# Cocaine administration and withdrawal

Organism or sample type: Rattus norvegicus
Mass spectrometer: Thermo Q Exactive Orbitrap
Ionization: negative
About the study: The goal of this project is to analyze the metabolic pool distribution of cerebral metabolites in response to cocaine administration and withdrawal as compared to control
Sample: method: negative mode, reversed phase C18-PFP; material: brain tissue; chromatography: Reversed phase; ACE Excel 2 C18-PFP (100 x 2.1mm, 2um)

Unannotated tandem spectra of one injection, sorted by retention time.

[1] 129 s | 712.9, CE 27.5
mz: [356.2]
intensity: [100.00]

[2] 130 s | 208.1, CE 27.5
mz: [190.0,189.0,164.0,163.0,146.0,145.1,121.1,120.0,119.2]
intensity: [6.96,2.91,100.00,2.29,7.46,5.03,8.61,18.46,4.90]

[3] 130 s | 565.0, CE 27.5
mz: [356.1,194.1]
intensity: [100.00,4.78]

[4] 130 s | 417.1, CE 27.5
mz: [208.0]
intensity: [100.00]

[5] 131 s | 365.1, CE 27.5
mz: [347.1,317.0,305.1,287.1,275.1,245.2,203.0]
intensity: [4.39,28.91,8.23,2.55,100.00,3.15,19.71]

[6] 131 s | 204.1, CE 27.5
mz: [204.0,187.0,186.0,173.0,160.1,159.0,158.1,142.0,117.0,116.1]
intensity: [5.73,3.76,60.60,2.55,13.85,100.00,49.07,15.52,3.31,35.47]

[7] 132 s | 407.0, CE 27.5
mz: [203.2]
intensity: [100.00]

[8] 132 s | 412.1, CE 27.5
mz: [208.0,207.1,204.1,203.1]
intensity: [70.61,31.13,2.65,100.00]

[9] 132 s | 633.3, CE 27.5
mz: [430.2,429.1]
intensity: [27.98,100.00]

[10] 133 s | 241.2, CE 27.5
mz: [198.2,197.1]
intensity: [6.02,100.00]

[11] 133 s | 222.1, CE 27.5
mz: [178.0]
intensity: [100.00]

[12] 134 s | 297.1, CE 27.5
mz: [281.1,234.1,233.1,225.9,224.9,218.1,217.0,215.0,146.9,146.1,145.1,144.0]
intensity: [3.06,3.96,37.38,2.14,2.08,19.01,100.00,10.64,2.35,3.28,7.79,58.69]

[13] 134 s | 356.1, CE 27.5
mz: [194.0]
intensity: [100.00]

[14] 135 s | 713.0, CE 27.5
mz: [694.3,669.1,356.1]
intensity: [2.98,3.06,100.00]

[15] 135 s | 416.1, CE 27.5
mz: [399.1,373.3,223.2]
intensity: [100.00,5.86,2.36]

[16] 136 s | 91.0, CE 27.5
mz: [91.0,89.0,71.0,59.0]
intensity: [100.00,3.42,7.79,6.56]

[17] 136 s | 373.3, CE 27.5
mz: [357.1,356.0,355.1,224.0,223.1,206.0,149.9,148.9,120.8]
intensity: [4.52,29.76,13.40,3.49,64.16,4.32,7.75,100.00,2.12]

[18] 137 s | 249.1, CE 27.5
mz: [205.1,174.1,131.1,113.0,74.0]
intensity: [2.86,9.95,100.00,4.17,2.55]

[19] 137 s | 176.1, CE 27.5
mz: [176.0,157.1,149.1,148.1,133.1]
intensity: [100.00,0.57,1.03,5.59,0.99]

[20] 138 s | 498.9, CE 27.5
mz: [249.1]
intensity: [100.00]

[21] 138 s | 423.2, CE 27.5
mz: [380.1,379.0,261.0,249.1,218.2,217.1]
intensity: [4.49,31.37,8.87,2.45,10.63,100.00]

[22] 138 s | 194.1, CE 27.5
mz: [194.0,135.0,124.0,123.0,122.2]
intensity: [97.27,23.11,4.38,100.00,8.29]

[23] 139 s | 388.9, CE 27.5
mz: [194.1]
intensity: [100.00]

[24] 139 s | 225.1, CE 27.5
mz: [225.2,208.8,208.0,207.1,196.1,192.1,181.1,180.3,164.9,142.9,129.9,125.1,82.9,81.0]
intensity: [3.83,3.37,7.40,81.10,2.52,4.26,6.96,3.04,2.57,31.54,3.67,11.16,100.00,18.30]

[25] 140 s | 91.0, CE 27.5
mz: [90.9,89.0,71.0,59.0]
intensity: [100.00,3.23,10.24,5.97]

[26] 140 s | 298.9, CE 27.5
mz: [283.0,282.1,281.1,280.0,255.0,162.0,124.0]
intensity: [2.15,2.39,7.21,9.77,2.45,100.00,4.53]

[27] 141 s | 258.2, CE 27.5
mz: [241.2,240.0,239.1,213.4,212.6,198.9,178.1,170.0,126.1,73.9]
intensity: [3.31,18.42,2.15,2.32,2.09,100.00,8.47,4.55,3.24,4.82]

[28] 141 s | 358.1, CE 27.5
mz: [313.1,121.9]
intensity: [4.94,100.00]

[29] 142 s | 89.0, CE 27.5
mz: [88.9,58.9]
intensity: [100.00,0.65]

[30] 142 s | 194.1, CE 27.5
mz: [194.0,178.9,177.0,174.9,151.2,148.9,134.9,124.0,122.9,121.9]
intensity: [63.13,2.34,2.75,3.40,5.25,3.08,21.31,7.15,100.00,8.65]

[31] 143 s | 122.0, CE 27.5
mz: [122.0,78.0,77.0]
intensity: [100.00,9.68,0.64]

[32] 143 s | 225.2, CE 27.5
mz: [209.1,208.1,207.1,192.0,181.0,179.9,144.0,143.0,130.0,126.1,125.0,123.0,83.9,83.0,80.9]
intensity: [7.35,8.54,63.57,3.52,2.98,2.34,4.32,20.51,2.51,2.09,7.33,2.69,3.13,100.00,16.15]

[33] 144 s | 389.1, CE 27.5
mz: [374.1,370.0,345.2,310.2,309.2,308.3,307.1,289.2,278.1,277.0,265.2,264.2,263.1,259.1,248.1,245.3,234.2,233.1,231.2,215.0,201.2,195.1]
intensity: [4.35,2.63,2.21,18.30,100.00,22.45,94.48,15.88,2.33,17.53,11.22,4.97,27.27,2.51,3.09,5.74,5.91,31.45,2.14,3.27,2.75,2.73]

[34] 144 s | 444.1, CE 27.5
mz: [427.1,401.2,400.1,383.1,283.2,236.0,207.0,192.1,190.0]
intensity: [65.14,3.43,100.00,33.20,8.34,2.69,10.74,19.89,3.18]

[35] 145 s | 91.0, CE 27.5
mz: [91.0,89.0,70.9,59.0]
intensity: [100.00,3.64,7.50,6.44]

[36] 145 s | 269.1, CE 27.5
mz: [255.0,251.1,241.0,225.1,207.1,194.0,181.1,176.0,150.0,130.9,113.0]
intensity: [5.57,100.00,2.50,37.28,6.17,12.67,6.02,2.23,2.74,41.46,3.61]

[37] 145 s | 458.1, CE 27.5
mz: [441.3,439.1,415.0,414.1,239.0,238.0,220.1,219.0,194.2,191.9,148.1]
intensity: [3.27,3.27,2.30,9.36,2.01,100.00,3.07,85.16,17.48,2.68,2.62]

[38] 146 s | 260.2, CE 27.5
mz: [132.1,131.0]
intensity: [5.24,100.00]

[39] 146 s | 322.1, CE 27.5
mz: [302.9,161.0,160.0]
intensity: [2.02,7.65,100.00]

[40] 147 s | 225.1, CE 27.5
mz: [207.1,193.0,192.0,143.1,83.0]
intensity: [7.32,15.32,100.00,2.84,11.88]

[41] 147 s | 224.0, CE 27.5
mz: [192.0]
intensity: [100.00]

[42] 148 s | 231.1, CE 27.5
mz: [214.2,213.1,188.2,187.2,186.1,156.9,156.1,74.0]
intensity: [2.93,2.20,10.69,5.21,2.45,6.02,100.00,77.59]

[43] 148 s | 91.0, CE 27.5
mz: [90.9,89.0,71.0,59.0]
intensity: [100.00,3.85,7.86,7.99]

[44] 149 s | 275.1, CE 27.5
mz: [257.0,232.1,231.0,230.0,148.0,147.0,128.0,126.9,109.0]
intensity: [4.88,3.39,16.08,2.97,3.31,9.84,3.78,100.00,6.98]

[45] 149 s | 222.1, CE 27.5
mz: [205.0,204.1,203.5,190.1,178.0,177.0,161.1,160.0,148.0,147.0,137.1,86.0,74.1]
intensity: [7.20,41.72,2.49,2.45,7.52,3.64,6.68,100.00,2.91,48.61,2.07,21.98,4.77]

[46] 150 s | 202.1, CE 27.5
mz: [202.1,184.1,159.1,158.1,140.1,130.1,114.0]
intensity: [2.58,4.05,3.62,100.00,5.45,25.98,7.23]

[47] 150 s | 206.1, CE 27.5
mz: [188.3,187.2,164.9,164.0,162.1,161.0,146.9]
intensity: [2.63,3.62,8.69,100.00,2.55,8.42,7.61]

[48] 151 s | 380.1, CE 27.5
mz: [364.0,363.0]
intensity: [8.66,100.00]

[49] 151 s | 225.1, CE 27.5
mz: [225.2,208.3,207.1,193.0,192.0,181.1,180.0,178.0,143.0,125.0,84.0,82.9,80.9]
intensity: [2.04,6.39,68.16,4.62,20.98,5.42,3.42,4.41,21.55,8.06,4.24,100.00,16.37]

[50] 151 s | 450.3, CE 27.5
mz: [433.2,432.2,431.2,407.3,406.2,405.2,387.3,377.2,352.4,322.9,289.1,288.2,262.9,247.3,220.9,203.1,202.1,192.0,185.0,179.0,161.0,143.0]
intensity: [16.32,12.46,38.92,8.47,14.10,13.72,8.18,11.29,13.87,9.95,14.17,100.00,11.76,10.91,11.71,17.59,22.29,9.41,23.07,49.80,22.38,17.60]

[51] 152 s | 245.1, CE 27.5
mz: [226.0,204.1,203.0,201.1,116.0]
intensity: [3.59,11.55,100.00,3.58,4.51]

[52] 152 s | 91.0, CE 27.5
mz: [91.0,89.0,70.9,58.9]
intensity: [100.00,4.12,7.92,7.71]

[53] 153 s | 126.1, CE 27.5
mz: [126.1,125.0]
intensity: [100.00,15.49]

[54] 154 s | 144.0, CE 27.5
mz: [144.0,125.0,99.0]
intensity: [100.00,1.00,0.84]

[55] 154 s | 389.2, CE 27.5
mz: [371.2,369.9,345.1,344.1,310.2,309.2,306.9,302.2,277.0,266.1,265.2,264.1,263.0,248.0,234.1,233.0,231.2,227.1,218.0,196.0,195.1,180.0]
intensity: [9.55,8.75,11.30,10.37,6.00,53.91,10.93,5.37,10.86,5.20,37.48,7.75,47.53,12.19,5.43,17.97,8.53,5.69,4.94,11.69,100.00,5.10]

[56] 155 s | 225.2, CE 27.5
mz: [209.1,208.1,207.1,192.0,181.0,143.1,125.0,84.1,82.9,80.9]
intensity: [2.07,5.44,68.80,7.50,3.08,30.42,10.68,3.34,100.00,21.92]

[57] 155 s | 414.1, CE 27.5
mz: [398.2,397.1,396.3,379.2,378.0,370.1,355.2,354.1,353.2,352.4,342.2,341.1,334.1,323.1,311.2,294.2,293.2,275.1,192.1,190.1,148.1]
intensity: [6.33,100.00,31.62,2.19,2.54,3.50,3.80,2.65,28.10,4.09,4.37,52.44,3.70,3.17,2.16,4.21,3.89,2.54,3.11,15.91,2.07]

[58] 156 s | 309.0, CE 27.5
mz: [266.1,265.0]
intensity: [5.01,100.00]

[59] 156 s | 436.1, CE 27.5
mz: [420.1,419.2,418.2,378.2,377.1,375.1,363.2,360.1,341.2]
intensity: [20.39,100.00,4.86,2.10,7.83,2.31,2.68,10.07,5.42]

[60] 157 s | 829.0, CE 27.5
mz: [811.7,414.1,397.2,353.2,341.0]
intensity: [2.02,100.00,6.59,5.68,3.00]

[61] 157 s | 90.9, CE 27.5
mz: [91.0,89.0,71.0,59.0]
intensity: [100.00,3.55,8.99,7.75]

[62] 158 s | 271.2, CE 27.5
mz: [252.9,243.0,228.2,227.1,226.3,208.9,197.1,196.0,183.2,179.3,169.0,131.9,130.9,113.0]
intensity: [9.50,12.62,3.16,19.73,3.58,5.93,11.10,46.73,5.84,2.28,3.74,9.77,100.00,7.82]

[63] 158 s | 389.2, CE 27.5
mz: [309.2,308.1,307.1,292.0,290.2,289.1,274.1,264.1,263.0,248.0,245.1,233.0,231.1,230.0,195.1]
intensity: [5.22,17.14,100.00,2.95,2.91,14.55,2.19,6.03,33.69,6.94,6.43,4.71,2.91,2.72,4.52]
